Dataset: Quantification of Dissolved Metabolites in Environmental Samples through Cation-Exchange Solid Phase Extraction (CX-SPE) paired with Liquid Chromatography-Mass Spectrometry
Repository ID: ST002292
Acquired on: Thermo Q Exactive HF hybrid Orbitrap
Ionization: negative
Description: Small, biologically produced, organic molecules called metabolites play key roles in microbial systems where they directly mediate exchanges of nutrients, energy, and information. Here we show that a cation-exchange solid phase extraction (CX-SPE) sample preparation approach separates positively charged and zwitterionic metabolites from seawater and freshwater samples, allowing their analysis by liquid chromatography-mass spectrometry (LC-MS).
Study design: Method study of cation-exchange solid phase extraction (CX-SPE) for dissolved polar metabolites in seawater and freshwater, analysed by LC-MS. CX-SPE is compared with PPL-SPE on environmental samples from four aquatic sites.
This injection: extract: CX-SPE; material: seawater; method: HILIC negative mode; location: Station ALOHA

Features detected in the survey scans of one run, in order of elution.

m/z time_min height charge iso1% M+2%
269.943 14.74 6.3e4 - - -
289.950 14.74 5.9e4 - - -
198.971 14.74 5.8e4 - - -
243.088 14.74 5.2e4 - - -
107.986 14.76 4.2e5 - - -
264.899 14.76 9.8e4 - - -
125.024 14.76 6.4e4 - - -
348.917 14.76 5.5e4 - - -
212.019 14.78 8.6e4 - - -
186.987 14.79 6.0e4 - - -
224.906 14.81 1.7e5 - - -
300.866 14.81 6.4e4 - - -
208.937 14.81 5.4e4 - - -
260.874 14.82 1.3e5 - - -
191.019 14.82 1.2e5 - - -
380.823 14.82 5.4e4 - - -
358.841 14.84 9.5e4 - - -
226.003 14.86 2.2e5 - - -
270.926 14.86 9.6e4 - - -
133.059 14.86 8.1e4 - - -
230.105 14.86 7.4e4 - - -
478.791 14.86 5.8e4 - - -
61.001 14.87 3.5e5 - - -
252.915 14.87 2.6e5 - - -
210.992 14.87 2.3e5 - - -
139.969 14.87 1.5e5 - - -
225.089 14.87 1.3e5 - - -
158.047 14.87 1.3e5 - - -
81.952 14.87 1.3e5 - - -
95.983 14.87 1.2e5 - - -
164.082 14.87 9.7e4 - - -
127.050 14.87 9.3e4 - - -
179.057 14.87 8.0e4 - - -
204.089 14.87 7.8e4 - - -
158.072 14.87 6.9e4 - - -
215.094 14.87 6.5e4 - - -
237.089 14.87 6.0e4 - - -
229.084 14.87 5.2e4 - - -
96.976 14.89 4.3e5 - - -
181.328 14.89 1.2e5 - - -
125.899 14.89 8.9e4 - - -
258.921 14.89 7.0e4 - - -
160.952 14.89 6.7e4 - - -
96.941 14.90 2.8e5 - - -
216.089 14.90 2.0e5 - - -
146.035 14.90 1.7e5 - - -
96.984 14.90 1.3e5 - - -
180.942 14.90 1.3e5 - - -
161.083 14.90 1.3e5 - - -
100.039 14.90 1.2e5 - - -
684.972 14.90 9.6e4 - - -
193.073 14.90 8.8e4 - - -
174.067 14.90 7.5e4 - - -
96.908 14.90 5.8e4 - - -
159.067 14.92 4.3e5 - - -
65.997 14.92 4.2e5 - - -
108.019 14.92 4.0e5 - - -
124.051 14.92 3.9e5 - - -
93.008 14.92 3.9e5 - - -
147.067 14.92 3.5e5 - - -
186.078 14.92 3.5e5 - - -
189.078 14.92 3.4e5 - - -
175.062 14.92 3.4e5 - - -
111.055 14.92 3.3e5 - - -
99.019 14.92 3.3e5 - - -
149.046 14.92 3.2e5 - - -
98.024 14.92 3.2e5 - - -
67.029 14.92 3.2e5 - - -
138.067 14.92 3.0e5 - - -
172.062 14.92 3.0e5 - - -
162.067 14.92 2.9e5 - - -
97.040 14.92 2.8e5 - - -
177.078 14.92 2.7e5 - - -
121.040 14.92 2.6e5 - - -
187.062 14.92 2.5e5 - - -
125.035 14.92 2.4e5 - - -
144.056 14.92 2.4e5 - - -
198.078 14.92 2.3e5 - - -
161.046 14.92 2.3e5 - - -
173.046 14.92 2.3e5 - - -
116.024 14.92 2.3e5 - - -
190.073 14.92 2.2e5 - - -
173.083 14.92 2.2e5 - - -
69.008 14.92 2.1e5 - - -
160.051 14.92 2.1e5 - - -
202.073 14.92 2.1e5 - - -
218.905 14.92 2.0e5 - - -
117.019 14.92 1.9e5 - - -
134.071 14.92 1.9e5 - - -
108.056 14.92 1.8e5 - - -
176.997 14.92 1.7e5 - - -
146.072 14.92 1.7e5 - - -
94.029 14.92 1.7e5 - - -
113.035 14.92 1.6e5 - - -
133.040 14.92 1.6e5 - - -
104.024 14.92 1.6e5 - - -
184.062 14.92 1.6e5 - - -
76.003 14.92 1.6e5 - - -
135.056 14.92 1.6e5 - - -
152.046 14.92 1.6e5 - - -
89.013 14.92 1.5e5 - - -
185.083 14.92 1.5e5 - - -
200.094 14.92 1.5e5 - - -
150.030 14.92 1.5e5 - - -
140.046 14.92 1.4e5 - - -
201.078 14.92 1.3e5 - - -
79.029 14.92 1.3e5 - - -
139.051 14.92 1.3e5 - - -
164.046 14.92 1.3e5 - - -
84.019 14.92 1.3e5 - - -
165.078 14.92 1.2e5 - - -
138.030 14.92 1.2e5 - - -
61.036 14.92 1.2e5 - - -
98.035 14.92 1.0e5 - - -
174.078 14.92 9.0e4 - - -
95.060 14.92 6.1e4 - - -
180.078 14.92 5.5e4 - - -
177.041 14.92 5.0e4 - - -
308.049 14.94 2.7e5 - - -
254.895 14.94 1.6e5 - - -
114.935 14.94 1.1e5 - - -
61.027 14.94 8.9e4 - - -
648.901 14.94 8.1e4 - - -
173.035 14.94 6.9e4 - - -
143.071 14.94 5.9e4 - - -
196.931 14.95 4.1e5 - - -
195.927 14.95 3.3e5 - - -
176.916 14.95 2.4e5 - - -
97.963 14.95 2.3e5 - - -
95.951 14.95 2.0e5 - - -
409.002 14.95 1.9e5 - - -
314.878 14.95 1.8e5 - - -
134.915 14.95 1.6e5 - - -
61.998 14.95 1.5e5 - - -
230.013 14.95 1.0e5 - - -
64.000 14.95 9.1e4 - - -
259.840 14.95 5.6e4 - - -
215.997 14.97 2.6e5 - - -
120.937 14.97 1.7e5 - - -
528.951 14.97 1.4e5 - - -
227.100 14.97 1.0e5 - - -
236.884 14.97 8.6e4 - - -
325.185 14.97 6.3e4 - - -
61.115 14.99 2.2e5 - - -
61.017 14.99 1.9e5 - - -
97.207 14.99 1.1e5 - - -
96.712 14.99 1.1e5 - - -
97.009 14.99 7.6e4 - - -
232.884 14.99 5.8e4 - - -
96.942 15.00 2.5e5 - - -
212.877 15.00 5.5e4 - - -
211.277 15.00 4.9e4 - - -
185.999 15.02 8.5e4 - - -
138.984 15.02 7.9e4 - - -
114.994 15.03 2.5e5 - - -
336.859 15.03 2.4e5 - - -
196.976 15.03 1.1e5 - - -
245.972 15.03 1.1e5 - - -
358.841 15.03 1.1e5 - - -
456.809 15.03 1.1e5 - - -
254.912 15.03 9.7e4 - - -
218.944 15.03 8.8e4 - - -
176.933 15.03 8.1e4 - - -
253.915 15.03 7.4e4 - - -
227.096 15.03 6.2e4 - - -
612.829 15.03 5.7e4 - - -
230.997 15.05 3.9e5 1 11 -
270.926 15.05 3.2e5 - - -
184.991 15.05 2.2e5 - - -
288.950 15.05 1.7e5 - - -
492.880 15.05 7.7e4 - - -
132.029 15.06 1.3e5 - - -
139.006 15.06 1.0e5 - - -
210.972 15.06 7.7e4 - - -
348.904 15.06 7.6e4 - - -
270.940 15.06 5.8e4 - - -
226.003 15.06 5.0e4 - - -
576.759 15.06 4.9e4 - - -
191.019 15.08 2.0e5 - - -
238.892 15.08 2.0e5 - - -
203.056 15.08 1.1e5 - - -
478.791 15.08 8.4e4 - - -
272.024 15.08 7.7e4 - - -
195.051 15.08 6.3e4 - - -
262.954 15.08 5.3e4 - - -
158.934 15.10 3.3e5 - - -
190.965 15.10 3.0e5 - - -
260.874 15.10 1.6e5 - - -
197.971 15.10 1.5e5 - - -
300.866 15.10 9.1e4 - - -
380.823 15.10 7.1e4 - - -
145.965 15.10 5.7e4 - - -
114.935 15.17 9.4e4 - - -
170.996 15.17 7.7e4 - - -
94.004 15.18 4.9e4 - - -
61.115 15.23 1.3e5 - - -
154.947 15.25 4.4e5 - - -
173.957 15.25 1.1e5 1 21 -
174.954 15.25 9.1e4 - - -
122.035 15.26 2.9e5 - - -
264.899 15.26 1.4e5 - - -
224.906 15.28 2.2e5 - - -
208.934 15.28 1.3e5 - - -
169.098 15.28 7.9e4 - - -
131.975 15.32 1.4e5 - - -
175.965 15.32 1.2e5 - - -
223.987 15.33 5.4e4 - - -
76.003 15.36 5.8e4 - - -
232.925 15.40 1.2e5 - - -
138.970 15.40 1.1e5 - - -
132.867 15.40 7.5e4 - - -
112.486 15.40 6.1e4 - - -
61.115 15.41 1.3e5 - - -
237.090 15.43 5.1e4 - - -
210.932 15.43 5.0e4 - - -
243.993 15.45 3.0e5 - - -
212.017 15.45 5.7e4 - - -
122.035 15.48 2.4e5 - - -
150.970 15.48 1.1e5 - - -
61.027 15.51 5.8e4 - - -
61.004 15.51 5.1e4 - - -
122.035 15.53 3.3e5 - - -
155.946 15.53 6.3e4 - - -
227.093 15.53 6.0e4 - - -
270.008 15.54 9.0e4 - - -
114.935 15.58 9.2e4 - - -
61.115 15.61 1.1e5 - - -
189.040 15.64 1.4e5 - - -
330.871 15.64 7.7e4 - - -
206.047 15.64 7.6e4 - - -
147.029 15.64 7.0e4 - - -
66.009 15.66 3.3e5 - - -
107.024 15.66 2.5e5 - - -
160.062 15.66 9.0e4 - - -
114.935 15.66 8.9e4 - - -
212.018 15.66 6.1e4 - - -
61.002 15.68 1.8e5 - - -
65.997 15.68 1.7e5 - - -
76.987 15.68 5.5e4 - - -
118.941 15.69 4.4e5 - - -
96.976 15.69 3.5e5 - - -
139.998 15.69 7.4e4 - - -
238.109 15.69 6.1e4 - - -
61.116 15.76 1.1e5 - - -
215.997 15.79 6.0e4 - - -
175.024 15.84 2.3e5 - - -
114.935 15.88 9.3e4 - - -
139.006 15.88 8.8e4 - - -
216.089 15.89 1.2e5 - - -
185.083 15.89 8.8e4 - - -
205.073 15.89 8.1e4 - - -
204.089 15.89 6.9e4 - - -
135.970 15.89 5.3e4 - - -
89.013 15.91 9.7e4 - - -
182.971 15.91 8.1e4 - - -
125.899 15.91 8.0e4 - - -
229.084 15.91 5.9e4 - - -
370.864 15.91 5.8e4 - - -
243.100 15.91 5.4e4 - - -
61.036 15.91 5.2e4 - - -
156.894 15.93 1.7e5 - - -
237.871 15.93 1.5e5 - - -
238.870 15.93 1.4e5 - - -
161.893 15.93 1.1e5 - - -
236.870 15.93 9.6e4 - - -
212.131 15.93 6.6e4 - - -
318.849 15.93 5.4e4 - - -
240.871 15.94 1.9e5 - - -
159.893 15.94 1.7e5 - - -
172.983 15.94 1.3e5 - - -
164.895 15.94 1.3e5 - - -
148.112 15.94 5.1e4 - - -
160.892 15.96 1.8e5 - - -
183.067 15.96 8.7e4 - - -
61.003 15.96 7.1e4 - - -
115.029 15.96 5.5e4 - - -
158.035 15.96 5.3e4 - - -
122.035 15.98 4.3e5 1 7 -
76.003 15.98 9.6e4 - - -
239.872 15.98 9.1e4 - - -
137.046 15.98 8.2e4 - - -
117.020 15.98 7.6e4 - - -
94.040 15.98 5.3e4 - - -
143.035 15.98 4.9e4 - - -
226.074 15.98 4.9e4 - - -
162.893 15.99 2.8e5 - - -
234.872 15.99 1.4e5 - - -
158.892 15.99 9.6e4 - - -
242.873 15.99 8.2e4 - - -
116.982 16.04 9.6e4 - - -
212.019 16.06 7.1e4 - - -
176.057 16.09 5.2e4 - - -
122.035 16.14 3.8e5 - - -
61.115 16.19 1.1e5 - - -
242.990 16.19 5.0e4 - - -
100.039 16.20 1.1e5 - - -
96.969 16.22 1.9e5 - - -
245.972 16.22 6.5e4 - - -
200.986 16.24 1.3e5 - - -
227.093 16.24 6.1e4 - - -
136.891 16.27 6.8e4 - - -
117.018 16.29 4.2e5 - - -
110.939 16.29 9.8e4 - - -
161.009 16.30 1.5e5 - - -
61.017 16.32 7.2e4 - - -
139.006 16.38 7.5e4 - - -
61.115 16.40 1.4e5 - - -
139.937 16.43 6.4e4 - - -
66.009 16.53 3.1e5 - - -
152.046 16.53 1.0e5 - - -
120.019 16.53 8.5e4 - - -
136.942 16.60 1.6e5 - - -
223.987 16.60 9.8e4 - - -
122.035 16.61 4.2e5 1 6 -
158.047 16.61 9.1e4 - - -
109.941 16.61 6.4e4 - - -
241.085 16.61 5.3e4 - - -
61.003 16.65 5.5e4 - - -
141.000 16.66 1.3e5 - - -
96.976 16.68 3.3e5 - - -
191.019 16.73 2.6e5 - - -
110.939 16.73 1.0e5 - - -
198.954 16.73 1.0e5 - - -
144.988 16.73 5.9e4 - - -
61.002 16.78 1.3e5 - - -
61.017 16.78 8.5e4 - - -
116.934 16.79 4.9e4 - - -
122.035 16.84 3.2e5 - - -
131.993 16.89 1.5e5 - - -
217.976 16.91 7.1e4 - - -
258.922 16.91 6.1e4 - - -
227.091 16.91 5.5e4 - - -
183.988 16.93 1.4e5 - - -
213.966 16.94 1.5e5 - - -
320.896 16.96 7.2e4 - - -
61.027 16.96 5.4e4 - - -
298.914 16.98 5.2e4 - - -
61.115 16.99 1.4e5 - - -
122.035 17.02 3.9e5 - - -
69.008 17.02 1.3e5 - - -
76.987 17.02 9.6e4 - - -
281.249 17.12 5.4e4 - - -
245.972 17.16 6.7e4 - - -
61.002 17.19 1.9e5 - - -
195.906 17.21 1.9e5 - - -
99.925 17.21 1.5e5 - - -
143.915 17.21 7.2e4 - - -
192.911 17.21 6.9e4 - - -
61.027 17.21 5.1e4 - - -
272.884 17.22 1.4e5 - - -
134.894 17.24 2.9e5 - - -
136.891 17.24 1.1e5 - - -
117.928 17.25 2.9e5 - - -
114.933 17.25 1.2e5 - - -
118.926 17.25 8.7e4 - - -
122.035 17.27 3.1e5 - - -
196.903 17.27 5.8e4 - - -
121.040 17.30 2.2e5 - - -
61.115 17.30 1.6e5 - - -
141.000 17.32 1.0e5 - - -
184.984 17.32 6.4e4 - - -
227.092 17.32 6.3e4 - - -
242.176 17.32 5.0e4 - - -
149.035 17.39 5.6e4 - - -
170.047 17.39 5.1e4 - - -
219.005 17.39 5.1e4 - - -
237.090 17.40 5.1e4 - - -
144.056 17.45 1.5e5 - - -
211.074 17.45 5.2e4 - - -
210.059 17.47 1.7e5 - - -
94.004 17.47 9.8e4 - - -
221.971 17.47 6.6e4 - - -
227.094 17.47 5.4e4 - - -
141.030 17.47 5.0e4 - - -
148.966 17.48 2.0e5 - - -
209.009 17.50 1.4e5 - - -
61.002 17.50 9.3e4 - - -
227.105 17.52 5.8e4 - - -
126.030 17.55 7.6e4 - - -
212.130 17.57 6.1e4 - - -
61.115 17.60 1.4e5 - - -
61.027 17.62 5.4e4 - - -
133.013 17.63 7.4e4 - - -
104.024 17.66 7.1e4 - - -
114.935 17.71 1.0e5 - - -
199.062 17.71 6.4e4 - - -
122.035 17.73 3.8e5 - - -
135.056 17.73 1.2e5 - - -
212.133 17.73 6.6e4 - - -
211.074 17.80 5.5e4 - - -
212.016 17.80 5.4e4 - - -
156.056 17.81 7.7e4 - - -
212.019 17.81 6.6e4 - - -
197.083 17.83 4.9e4 - - -
148.966 17.84 9.1e4 - - -
61.027 17.88 6.6e4 - - -
360.889 17.88 5.3e4 - - -
61.036 17.89 4.8e4 - - -
61.116 17.91 1.3e5 - - -
190.002 17.91 6.3e4 - - -
